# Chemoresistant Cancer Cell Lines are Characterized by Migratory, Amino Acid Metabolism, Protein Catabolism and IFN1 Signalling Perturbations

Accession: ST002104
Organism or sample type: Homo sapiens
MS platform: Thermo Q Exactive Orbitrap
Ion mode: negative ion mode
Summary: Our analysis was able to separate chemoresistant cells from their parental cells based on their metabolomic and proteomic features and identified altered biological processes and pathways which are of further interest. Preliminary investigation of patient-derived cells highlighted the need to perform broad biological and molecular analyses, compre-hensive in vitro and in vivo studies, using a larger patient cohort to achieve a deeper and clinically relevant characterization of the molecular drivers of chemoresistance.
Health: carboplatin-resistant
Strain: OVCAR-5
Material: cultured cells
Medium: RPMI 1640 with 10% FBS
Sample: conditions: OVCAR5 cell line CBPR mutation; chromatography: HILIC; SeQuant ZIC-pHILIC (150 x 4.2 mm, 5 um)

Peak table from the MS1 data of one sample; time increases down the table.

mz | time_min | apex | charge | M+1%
577.9528 | 7.26 | 1.4e6 | - | -
579.9512 | 7.26 | 1.3e6 | 1 | 33
516.0289 | 7.26 | 1.2e6 | - | -
257.5124 | 7.26 | 6.1e5 | - | -
266.4785 | 7.26 | 5.9e5 | 2 | 30
301.9787 | 7.26 | 3.3e5 | - | -
454.1105 | 7.27 | 2.2e6 | 1 | 21
116.9340 | 7.27 | 9.0e5 | - | -
258.5113 | 7.27 | 4.7e5 | 2 | 37
470.0270 | 7.27 | 4.0e5 | - | -
288.4732 | 7.27 | 3.0e5 | - | -
298.1552 | 7.27 | 2.9e5 | - | -
1096.9852 | 7.27 | 2.2e5 | - | -
198.8646 | 7.29 | 1.0e6 | - | -
227.5494 | 7.29 | 5.5e5 | - | -
517.0253 | 7.29 | 4.4e5 | - | -
520.0201 | 7.29 | 2.8e5 | - | -
472.0251 | 7.29 | 2.6e5 | - | -
585.5221 | 7.29 | 2.4e5 | - | -
578.9458 | 7.30 | 8.7e5 | - | -
576.9455 | 7.30 | 7.8e5 | - | -
515.0241 | 7.30 | 6.3e5 | - | -
518.0259 | 7.30 | 6.1e5 | - | -
267.4778 | 7.30 | 5.0e5 | - | -
534.9535 | 7.30 | 2.6e5 | - | -
161.8843 | 7.38 | 4.3e5 | - | -
294.7299 | 7.38 | 2.9e5 | - | -
87.0449 | 7.41 | 3.5e5 | - | -
176.8675 | 7.44 | 5.6e5 | - | -
178.8658 | 7.44 | 5.1e5 | - | -
214.7976 | 7.45 | 6.6e5 | - | -
138.0558 | 7.47 | 3.9e5 | - | -
196.8318 | 7.48 | 2.3e5 | - | -
384.7000 | 7.50 | 8.1e5 | - | -
386.6981 | 7.50 | 7.6e5 | - | -
159.8866 | 7.50 | 5.8e5 | - | -
230.7659 | 7.50 | 4.1e5 | - | -
299.7631 | 7.50 | 2.8e5 | - | -
147.0661 | 7.52 | 3.9e5 | - | -
133.0415 | 7.53 | 3.0e5 | - | -
232.7636 | 7.55 | 7.2e5 | - | -
267.0903 | 7.55 | 4.5e5 | - | -
141.9205 | 7.55 | 3.8e5 | - | -
203.8187 | 7.55 | 3.1e5 | - | -
250.8167 | 7.55 | 2.7e5 | - | -
248.8192 | 7.55 | 2.4e5 | - | -
212.7997 | 7.56 | 5.0e5 | - | -
300.7582 | 7.61 | 1.1e6 | - | -
234.7611 | 7.61 | 4.8e5 | - | -
232.8512 | 7.61 | 4.1e5 | - | -
216.7950 | 7.61 | 3.8e5 | - | -
597.3859 | 7.61 | 2.7e5 | - | -
305.7280 | 7.62 | 3.4e5 | - | -
516.3293 | 7.65 | 3.4e5 | - | -
265.9649 | 7.67 | 5.7e5 | - | -
230.8531 | 7.68 | 5.0e5 | - | -
267.9622 | 7.68 | 4.0e5 | - | -
205.8057 | 7.68 | 2.4e5 | - | -
247.9986 | 7.70 | 5.3e5 | - | -
281.0882 | 7.71 | 3.6e5 | - | -
249.9968 | 7.71 | 2.7e5 | - | -
615.3902 | 7.73 | 4.7e5 | - | -
177.0224 | 7.74 | 1.2e6 | - | -
204.0332 | 7.74 | 7.5e5 | - | -
144.0299 | 7.74 | 3.9e5 | - | -
382.7012 | 7.74 | 3.8e5 | - | -
150.0558 | 7.74 | 3.7e5 | - | -
176.0563 | 7.74 | 2.6e5 | - | -
313.7328 | 7.74 | 2.3e5 | - | -
292.7328 | 7.76 | 2.7e5 | - | -
239.0940 | 7.77 | 2.4e5 | - | -
394.6604 | 7.77 | 2.4e5 | - | -
675.3885 | 7.79 | 1.7e6 | 1 | 40
294.7297 | 7.79 | 3.4e5 | - | -
205.8578 | 7.79 | 3.0e5 | - | -
203.8597 | 7.79 | 2.4e5 | - | -
296.7278 | 7.82 | 2.5e5 | - | -
660.3636 | 7.85 | 8.1e5 | - | -
646.3850 | 7.85 | 3.0e5 | - | -
208.0280 | 7.86 | 2.0e6 | - | -
194.0489 | 7.86 | 3.1e5 | - | -
255.0882 | 7.86 | 2.9e5 | - | -
292.1401 | 7.88 | 4.0e5 | - | -
292.8009 | 7.88 | 3.3e5 | - | -
388.6956 | 7.88 | 3.2e5 | - | -
133.9915 | 7.89 | 7.2e5 | - | -
661.3664 | 7.89 | 2.7e5 | - | -
392.6630 | 7.89 | 2.2e5 | - | -
479.1957 | 7.91 | 1.1e6 | 1 | 33
203.0019 | 7.91 | 6.5e5 | - | -
586.3273 | 7.91 | 3.8e5 | - | -
203.8141 | 7.92 | 4.1e5 | - | -
655.3375 | 7.92 | 3.3e5 | - | -
96.9695 | 8.00 | 4.4e5 | - | -
371.2179 | 8.05 | 4.2e5 | - | -
164.0351 | 8.05 | 3.4e5 | - | -
252.0872 | 8.05 | 2.9e5 | - | -
204.0663 | 8.11 | 1.7e6 | 1 | 15
192.0334 | 8.11 | 5.2e5 | - | -
203.8187 | 8.11 | 3.0e5 | - | -
301.7322 | 8.11 | 2.5e5 | - | -
169.0979 | 8.12 | 3.4e5 | - | -
96.9695 | 8.14 | 4.3e5 | - | -
408.1229 | 8.14 | 2.3e5 | - | -
115.0398 | 8.15 | 5.1e5 | - | -
280.0246 | 8.17 | 2.9e5 | - | -
161.0452 | 8.18 | 4.5e5 | - | -
188.8695 | 8.18 | 2.5e5 | - | -
158.0458 | 8.20 | 2.5e5 | - | -
136.9279 | 8.20 | 2.2e5 | - | -
313.7330 | 8.21 | 2.3e5 | - | -
188.0348 | 8.24 | 2.3e5 | - | -
465.1801 | 8.26 | 8.3e5 | 1 | 27
186.0403 | 8.26 | 4.2e5 | - | -
103.0398 | 8.29 | 1.1e6 | - | -
205.8577 | 8.30 | 2.8e5 | - | -
218.0668 | 8.32 | 1.7e6 | 1 | 9
87.0085 | 8.33 | 4.7e5 | - | -
111.0198 | 8.35 | 1.6e6 | - | -
179.0348 | 8.35 | 6.2e5 | - | -
294.7298 | 8.36 | 3.9e5 | - | -
281.0623 | 8.36 | 3.7e5 | - | -
296.7974 | 8.36 | 2.7e5 | - | -
292.7328 | 8.36 | 2.6e5 | - | -
203.8083 | 8.36 | 2.5e5 | - | -
218.5630 | 8.38 | 5.8e5 | - | -
205.8655 | 8.38 | 5.2e5 | - | -
203.8676 | 8.38 | 4.7e5 | - | -
205.7947 | 8.38 | 4.0e5 | - | -
236.7583 | 8.38 | 2.5e5 | - | -
296.7278 | 8.38 | 2.4e5 | - | -
189.0336 | 8.44 | 1.1e6 | - | -
160.0612 | 8.44 | 5.7e5 | - | -
317.9993 | 8.44 | 4.9e5 | - | -
438.1332 | 8.45 | 6.9e5 | 1 | 28
316.0009 | 8.45 | 6.3e5 | - | -
134.0609 | 8.45 | 5.6e5 | - | -
170.9967 | 8.45 | 3.4e5 | - | -
591.3426 | 8.47 | 2.6e5 | - | -
898.6016 | 8.47 | 2.3e5 | - | -
181.0172 | 8.49 | 2.5e5 | - | -
672.4358 | 8.50 | 5.4e5 | - | -
205.8580 | 8.50 | 2.8e5 | - | -
350.2546 | 8.52 | 6.8e5 | - | -
437.2132 | 8.55 | 1.8e6 | 1 | 23
222.0967 | 8.55 | 3.8e5 | - | -
219.0646 | 8.55 | 2.6e5 | - | -
240.0856 | 8.55 | 2.5e5 | - | -
416.0245 | 8.56 | 3.0e5 | - | -
132.0122 | 8.58 | 1.7e6 | - | -
281.0986 | 8.58 | 1.6e6 | - | -
137.9535 | 8.58 | 2.8e5 | - | -
136.0192 | 8.58 | 2.3e5 | - | -
479.1594 | 8.59 | 4.7e5 | - | -
239.0762 | 8.59 | 4.1e5 | - | -
243.0800 | 8.61 | 9.7e5 | - | -
325.0429 | 8.61 | 4.0e5 | - | -
371.0315 | 8.61 | 3.8e5 | - | -
723.1396 | 8.61 | 3.0e5 | - | -
450.9976 | 8.61 | 2.4e5 | - | -
572.2109 | 8.62 | 9.8e5 | 1 | 30
803.4374 | 8.62 | 7.0e5 | - | -
369.0333 | 8.62 | 6.8e5 | - | -
188.0624 | 8.62 | 5.1e5 | - | -
413.0229 | 8.64 | 2.4e6 | 1 | 20
175.0470 | 8.64 | 2.2e6 | 2 | 21
324.0357 | 8.64 | 6.7e5 | - | -
263.0982 | 8.64 | 4.3e5 | - | -
369.7270 | 8.64 | 3.2e5 | - | -
326.0340 | 8.64 | 3.1e5 | - | -
503.9535 | 8.64 | 2.6e5 | - | -
327.0412 | 8.64 | 2.6e5 | - | -
440.0347 | 8.64 | 2.4e5 | - | -
677.1534 | 8.64 | 2.2e5 | - | -
273.1240 | 8.65 | 1.1e6 | - | -
539.9303 | 8.65 | 1.0e6 | 1 | 22
373.0830 | 8.65 | 9.8e5 | 1 | 22
405.0102 | 8.65 | 8.9e5 | 1 | 20
537.9323 | 8.65 | 8.5e5 | - | -
117.0343 | 8.65 | 8.3e5 | - | -
137.0717 | 8.65 | 5.4e5 | - | -
280.7950 | 8.65 | 5.3e5 | - | -
153.0523 | 8.65 | 4.9e5 | - | -
630.8606 | 8.65 | 4.6e5 | - | -
721.1421 | 8.67 | 3.8e5 | - | -
139.0068 | 8.67 | 3.1e5 | - | -
562.1892 | 8.67 | 2.9e5 | - | -
628.8628 | 8.68 | 6.4e5 | - | -
306.1039 | 8.68 | 4.8e5 | - | -
804.4401 | 8.68 | 3.2e5 | - | -
501.9562 | 8.68 | 2.8e5 | - | -
457.9664 | 8.68 | 2.4e5 | - | -
475.8309 | 8.68 | 2.2e5 | - | -
196.0725 | 8.70 | 8.8e5 | - | -
203.8685 | 8.70 | 5.7e5 | - | -
205.8659 | 8.70 | 5.3e5 | - | -
626.8645 | 8.70 | 4.0e5 | - | -
307.1702 | 8.70 | 3.0e5 | - | -
725.1922 | 8.70 | 2.7e5 | - | -
200.0023 | 8.71 | 2.9e5 | - | -
